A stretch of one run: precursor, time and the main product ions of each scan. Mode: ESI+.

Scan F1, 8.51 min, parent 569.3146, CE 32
mz,intensity
72.0807,38
84.0810,24
110.0717,24
192.9456,22
569.3143,999

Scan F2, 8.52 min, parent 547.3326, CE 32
mz,intensity
72.0813,468
86.0957,380
89.0601,830
110.0722,999
133.0860,570
370.9611,522

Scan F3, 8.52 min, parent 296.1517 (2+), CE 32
mz,intensity
130.0505,201
195.8779,196
201.8670,105
213.8841,120
225.8869,171
269.8791,118
281.0513,180
281.9111,325
283.0324,238
287.2115,171
296.1523,720
299.0621,999
417.3069,145
569.3206,425

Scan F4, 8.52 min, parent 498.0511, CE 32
mz,intensity
72.0808,490
73.0322,432
86.0964,805
110.0708,999
302.7717,576

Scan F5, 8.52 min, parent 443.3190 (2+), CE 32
mz,intensity
84.0809,383
86.0967,109
98.0965,76
112.1123,399
129.1028,80
129.1384,114
398.7856,100
407.7979,140
416.3087,152
416.7997,150
425.3097,373
425.8080,246
434.3149,999
434.8158,446

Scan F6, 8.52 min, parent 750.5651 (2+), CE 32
mz,intensity
110.0714,999
195.0855,152
201.1243,254
229.1182,129
267.1130,103
269.1617,110
309.6604,124
381.1720,303
437.7094,175
735.3859,193
735.7322,198
745.5765,132
746.3316,105
960.4512,122

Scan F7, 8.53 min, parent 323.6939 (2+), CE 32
mz,intensity
72.0807,210
84.0808,228
112.1116,259
190.8727,395
202.8687,189
206.8667,370
208.8837,999
218.8686,930
219.8705,241
220.8819,237
276.8688,266
290.9248,186
302.7723,222
308.9363,777

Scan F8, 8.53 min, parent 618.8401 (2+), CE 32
mz,intensity
86.0965,999
87.0991,81
110.0713,403
120.0810,314
129.1021,106
136.0751,127
233.1644,149
514.2681,72
796.3549,269
796.8677,101
798.3434,148
869.8956,118
870.3930,117
871.8787,83

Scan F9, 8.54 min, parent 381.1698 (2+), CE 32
mz,intensity
57.5064,107
86.0966,225
110.0706,633
153.0506,91
164.7500,93
176.9394,113
196.0952,368
210.0935,240
238.6041,170
267.1136,273
301.3784,92
309.6616,166
340.1615,112
381.1689,999

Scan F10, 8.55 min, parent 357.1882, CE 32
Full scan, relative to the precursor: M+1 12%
mz,intensity
357.1886,999

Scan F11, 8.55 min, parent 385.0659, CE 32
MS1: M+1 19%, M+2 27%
mz,intensity
181.0107,111
199.0215,808
209.0341,999
385.0652,731

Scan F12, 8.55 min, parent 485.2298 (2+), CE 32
mz,intensity
72.0808,126
84.0805,153
86.0965,272
112.1121,180
120.0809,743
166.0867,999
181.0623,85
187.1073,756
207.1113,168
215.1053,224
216.1001,243
253.1191,483
267.1056,106
369.3621,82

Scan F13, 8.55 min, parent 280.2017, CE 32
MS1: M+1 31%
mz,intensity
78.8924,639
84.9597,608
95.0188,504
149.0241,992
207.1850,858
234.1968,999
248.8996,826

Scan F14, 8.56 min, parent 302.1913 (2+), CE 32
mz,intensity
81.1845,226
256.1838,598
270.9207,296
279.1867,999
279.6923,286
287.8568,424
288.9278,343

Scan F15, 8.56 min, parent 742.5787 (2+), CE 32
mz,intensity
110.0714,999
195.0855,99
210.0917,102
267.1129,105
269.1621,114
381.1732,184
417.1795,132
437.7097,136
703.3083,91
738.0826,167
738.3217,112
742.5734,237
761.3394,106
903.9323,124

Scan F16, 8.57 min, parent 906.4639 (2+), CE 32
mz,intensity
129.1016,620
130.0511,264
136.0762,414
138.0550,412
225.6384,269
233.1616,551
243.1423,279
261.1612,267
503.2578,379
666.3200,494
876.7743,379
877.2310,409
1789.4211,999
1790.4611,885

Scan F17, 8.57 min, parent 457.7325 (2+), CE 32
mz,intensity
72.0808,999
201.1223,163
212.1398,180
229.1178,117
239.1016,135
240.1335,133
256.1292,309
284.1233,191
287.1319,154
403.2319,417
405.6994,143
532.2760,511
631.3438,691
632.3382,171

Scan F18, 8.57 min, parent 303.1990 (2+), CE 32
mz,intensity
110.0714,132
206.1603,28
220.1577,60
239.1802,43
248.1877,131
248.6896,44
257.1935,751
257.6948,273
270.9157,43
280.1966,999
280.6982,367
288.9281,74
303.1992,782
404.3110,31

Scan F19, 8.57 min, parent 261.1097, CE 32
mz,intensity
58.0654,435
84.0812,999
84.9599,778
112.1128,633
135.0147,712
169.9250,577
201.0459,738
214.9625,498
220.8803,438
229.0795,510
232.9748,548
246.9137,637
247.0209,577
252.7164,863

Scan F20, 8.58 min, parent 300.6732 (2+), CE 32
mz,intensity
84.0443,846
101.0717,405
130.0495,660
141.0908,999
211.1322,666
254.8445,561
272.8534,514
282.0507,539
283.0529,374
283.1536,659
285.8575,437
291.6689,338
426.2730,342
436.2547,523

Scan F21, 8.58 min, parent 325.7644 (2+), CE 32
mz,intensity
58.0656,129
84.0808,201
100.9481,85
112.1125,311
202.8738,99
220.8808,99
279.7200,137
288.7241,292
290.9596,116
314.9591,106
317.2536,348
317.7512,138
325.7643,999
522.3883,157

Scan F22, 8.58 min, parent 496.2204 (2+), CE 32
mz,intensity
89.4803,276
110.0718,477
303.8060,445
306.1984,291
419.8601,860
463.8787,552
481.8953,999

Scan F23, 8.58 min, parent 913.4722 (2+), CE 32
mz,intensity
129.1027,507
136.0757,480
226.1195,251
233.1648,735
243.1461,219
261.1690,369
389.2102,429
503.2492,408
666.3183,999
765.3867,420
878.4678,281
904.9460,270
1047.5256,228
1160.6100,323

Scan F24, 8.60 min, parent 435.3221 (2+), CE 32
mz,intensity
81.0697,281
84.0808,553
98.0963,347
112.1118,999
129.1383,393
260.2151,373
297.1855,252
299.2018,228
315.1964,302
317.2086,179
426.3171,857
426.8135,452
519.4252,445
535.4144,236

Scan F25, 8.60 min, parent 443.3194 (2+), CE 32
mz,intensity
70.0652,287
81.0695,134
84.0810,999
110.0967,272
112.1126,270
116.0710,454
129.1024,582
197.1052,255
229.1549,122
425.3027,163
434.3126,629
434.8187,227
528.3441,222
729.4189,198

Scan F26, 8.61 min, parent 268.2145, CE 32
mz,intensity
72.9369,467
84.9596,919
90.9767,552
112.1123,999
253.9812,468
268.2160,818

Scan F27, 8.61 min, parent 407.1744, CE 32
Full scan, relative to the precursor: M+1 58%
mz,intensity
72.0807,479
101.1003,405
124.9840,332
190.8548,398
222.1477,358
236.1667,654
336.2522,406
389.1631,446
390.2987,999

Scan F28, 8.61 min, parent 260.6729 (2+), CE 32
mz,intensity
84.0806,334
167.9177,263
168.9252,677
183.9132,457
185.9282,744
186.9342,254
201.0440,147
203.9382,735
213.9601,999
227.9389,265
231.9709,752
251.7053,254
252.7097,201
260.6714,515

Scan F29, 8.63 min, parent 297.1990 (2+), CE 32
mz,intensity
73.0471,27
84.0447,80
130.0499,145
253.8647,26
261.1398,31
265.0201,65
266.9997,38
281.0505,215
283.0309,219
299.0615,999
300.0616,71
336.2537,28
417.3114,43
419.3240,45

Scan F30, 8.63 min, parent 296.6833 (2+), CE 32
mz,intensity
73.0471,35
84.0445,66
130.0503,98
195.8760,32
213.8867,31
259.1421,31
265.0203,62
281.0511,197
281.9131,49
283.0302,219
299.0617,999
417.3169,42
419.3298,31
569.3126,34

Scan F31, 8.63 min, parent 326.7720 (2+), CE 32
mz,intensity
53.7757,186
84.0811,273
98.9851,999
108.5471,182
112.1125,427
174.9936,415
313.2046,451
326.7726,962
349.1334,264

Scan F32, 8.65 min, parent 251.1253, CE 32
mz,intensity
98.9846,128
123.0418,118
163.0742,84
173.0123,108
174.9564,86
188.9694,533
192.9665,102
202.9881,84
204.9640,101
206.9799,855
218.9801,487
220.9958,98
236.9924,585
251.1289,999

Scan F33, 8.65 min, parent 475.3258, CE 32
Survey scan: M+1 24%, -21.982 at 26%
mz,intensity
52.8106,27
52.8160,24
158.4138,14
302.7875,17
323.6291,12
475.3257,999

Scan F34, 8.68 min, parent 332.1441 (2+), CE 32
mz,intensity
60.0811,56
84.0799,34
85.0285,514
135.1172,118
144.1018,39
153.1281,137
171.1374,83
255.1592,94
332.1435,999
525.2894,51
583.2863,111
584.2882,34
641.3019,303
642.2952,98

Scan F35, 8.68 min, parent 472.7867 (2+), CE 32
mz,intensity
84.0803,94
86.0964,206
101.0711,100
129.1021,458
143.1187,54
187.1442,999
215.1387,315
242.1858,102
243.1335,84
344.1837,64
375.2201,78
488.3075,57
730.4434,185
731.4304,58

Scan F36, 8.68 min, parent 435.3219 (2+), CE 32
mz,intensity
84.0810,283
98.0964,126
112.1124,403
129.1400,156
260.2141,62
297.1901,62
315.1954,81
417.3148,96
417.8055,80
418.3034,65
426.3185,399
426.8174,215
435.3203,999
519.4282,146

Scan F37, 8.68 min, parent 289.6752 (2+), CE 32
mz,intensity
84.0811,350
87.0554,303
88.0396,566
134.0451,780
227.6568,999
236.6646,285
240.1510,251
242.9308,271
248.6620,576
257.6689,456
280.6693,685
289.6750,697
417.3069,777
463.3178,279

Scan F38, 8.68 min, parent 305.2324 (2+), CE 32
mz,intensity
84.0811,403
98.0968,466
112.1123,317
129.1384,226
185.0602,223
202.8756,439
218.8693,999
219.8755,206
220.8833,724
241.6913,190
259.1436,988
265.2310,218
265.7246,241
274.2329,324

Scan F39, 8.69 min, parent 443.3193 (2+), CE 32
mz,intensity
70.0653,184
81.0704,282
84.0808,999
110.0967,352
112.1124,345
116.0708,155
129.1027,431
129.1393,136
197.1051,191
302.7977,134
416.8032,126
425.3074,242
434.3157,718
434.8168,332

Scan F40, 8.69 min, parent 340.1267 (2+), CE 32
mz,intensity
75.0355,143
100.1123,176
105.5383,165
111.1453,121
123.7199,164
130.0653,298
188.0707,226
214.2841,145
219.0987,154
250.9193,195
340.1272,999

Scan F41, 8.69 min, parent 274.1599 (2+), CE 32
mz,intensity
64.9771,302
84.9599,357
98.0964,729
136.8220,316
154.5918,286
183.9130,611
215.9780,285
221.8853,389
242.9245,297
259.9059,999
260.9027,637
265.6707,522
302.7957,360
453.6826,327

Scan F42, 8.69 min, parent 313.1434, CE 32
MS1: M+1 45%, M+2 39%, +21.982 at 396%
mz,intensity
76.0082,22
91.0543,280
149.0240,154
149.0484,26
265.0202,56
266.9992,36
278.9390,37
281.0510,213
283.0325,150
296.9537,37
297.0452,44
299.0615,999
300.0628,53

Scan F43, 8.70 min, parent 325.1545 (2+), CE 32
mz,intensity
69.6982,7
81.2826,9
81.2926,9
112.1121,8
288.7219,11
317.2522,18
325.1545,999
522.4006,7
569.1210,9
569.3144,107
570.3152,23
627.3206,277
628.3242,73
643.7697,7

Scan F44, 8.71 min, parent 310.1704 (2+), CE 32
mz,intensity
84.0447,174
85.0286,230
102.0552,99
110.0715,606
156.0770,533
176.0824,254
221.1036,532
249.0984,819
267.1087,714
281.1886,118
285.1201,97
299.2006,999
300.2043,163
317.2114,453

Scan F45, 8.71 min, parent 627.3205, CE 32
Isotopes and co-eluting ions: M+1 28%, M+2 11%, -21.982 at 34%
mz,intensity
72.0807,6
86.0966,8
110.0719,7
156.8157,8
525.2897,7
569.3148,265
627.3209,999

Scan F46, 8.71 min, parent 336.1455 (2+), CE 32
mz,intensity
71.4277,19
164.4934,21
218.8680,23
220.8810,24
276.7920,18
308.9009,27
322.9154,27
336.1431,999
420.4097,21
649.3041,357
650.3051,72

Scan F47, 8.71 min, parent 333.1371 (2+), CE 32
mz,intensity
84.0808,25
112.1120,26
145.0158,19
189.0436,37
218.8698,23
220.8822,19
233.0694,61
277.0977,30
315.1927,25
324.2251,20
333.1359,999
627.3188,26
643.2820,109
644.2823,41

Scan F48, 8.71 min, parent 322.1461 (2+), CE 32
mz,intensity
89.0594,117
103.0397,135
159.0494,317
181.0628,219
183.0781,121
203.0766,269
205.0917,140
208.8864,167
218.8720,150
225.0891,190
271.1321,183
308.9340,173
322.1444,999
627.3233,136

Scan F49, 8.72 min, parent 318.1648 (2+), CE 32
mz,intensity
68.1433,10
68.1527,7
79.5345,6
79.5458,8
218.8665,6
220.8839,6
318.1648,999
613.3409,362
614.3463,99

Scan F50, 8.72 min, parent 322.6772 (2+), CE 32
mz,intensity
89.0593,476
103.0384,368
159.0491,586
181.0636,327
190.8732,398
203.0745,476
205.0905,291
208.8840,999
218.8660,761
220.8843,316
225.0900,299
271.1292,585
276.8705,288
308.9387,879

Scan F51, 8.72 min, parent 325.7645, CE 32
mz,intensity
84.0803,343
112.1127,383
189.0429,240
207.0545,171
233.0695,318
256.7171,173
279.7144,164
288.7212,313
289.2197,192
317.2498,327
325.7617,999

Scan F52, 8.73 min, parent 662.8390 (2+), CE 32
mz,intensity
101.0714,74
110.0717,71
120.0810,638
129.1023,133
136.0763,110
141.1017,69
156.1023,117
201.1236,999
202.1262,81
207.1131,83
229.1187,184
245.0762,82
729.7098,71
979.5084,87

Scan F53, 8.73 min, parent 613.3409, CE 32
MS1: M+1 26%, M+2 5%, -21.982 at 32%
mz,intensity
68.1440,34
68.1535,14
86.0962,6
613.3408,999

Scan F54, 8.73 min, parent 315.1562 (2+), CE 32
mz,intensity
89.0597,43
133.0862,28
183.0785,20
189.0434,21
218.0981,24
233.0702,50
271.1303,22
277.0969,30
293.1429,77
301.0578,34
315.1555,999
437.2275,26
481.2630,44
525.2870,22

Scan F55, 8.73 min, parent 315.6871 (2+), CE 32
mz,intensity
89.0598,938
133.0853,423
166.0894,241
189.0440,252
196.0854,322
233.0696,664
271.1319,293
277.0945,350
293.1425,999
293.6440,245
301.0590,286
437.2321,388
481.2592,541
525.2892,249

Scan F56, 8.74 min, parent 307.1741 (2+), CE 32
mz,intensity
89.0598,999
133.0860,547
144.0762,178
166.0902,138
177.1124,205
188.1031,90
220.8814,85
261.1381,206
393.2082,188
437.2346,427
438.2390,82
481.2635,808
482.2648,133
525.2926,406

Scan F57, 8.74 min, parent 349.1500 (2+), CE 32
mz,intensity
189.0431,70
233.0704,161
251.0831,30
277.0950,107
295.1684,29
304.1370,89
313.1803,64
321.1208,33
326.1475,999
326.6479,270
331.1874,80
375.1976,50
419.2245,53
629.3077,37

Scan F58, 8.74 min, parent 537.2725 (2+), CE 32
mz,intensity
84.0447,234
86.0965,463
88.0395,119
102.0557,166
134.0450,306
185.1641,101
201.1239,999
213.1619,99
229.1186,558
240.0991,114
245.0772,183
328.1867,380
441.2714,165
537.2729,102

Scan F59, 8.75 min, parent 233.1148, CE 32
mz,intensity
84.9600,208
99.0806,92
100.9916,95
155.0378,270
171.0062,100
173.0486,752
175.0019,99
187.0018,94
189.0181,205
191.0592,165
201.0462,999
205.0120,300
219.0240,561
233.1168,690

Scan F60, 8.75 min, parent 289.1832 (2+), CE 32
mz,intensity
64.2987,448
70.6852,454
84.9595,809
109.8997,434
131.8365,397
142.1692,424
215.7071,500
216.8668,569
232.5125,426
242.9299,999
271.1623,488
273.9098,436

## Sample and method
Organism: Homo sapiens
Instrument: Thermo Q Exactive HF-X Orbitrap
Birth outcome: Not-live birth
Clinical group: low semen quality
Material: seminal plasma
Sample: chromatography: Reversed phase; Acquity UPLC HSS T3 C18 (100 x 2.1mm, 1.8um); seminal quality: LSQ
Dataset: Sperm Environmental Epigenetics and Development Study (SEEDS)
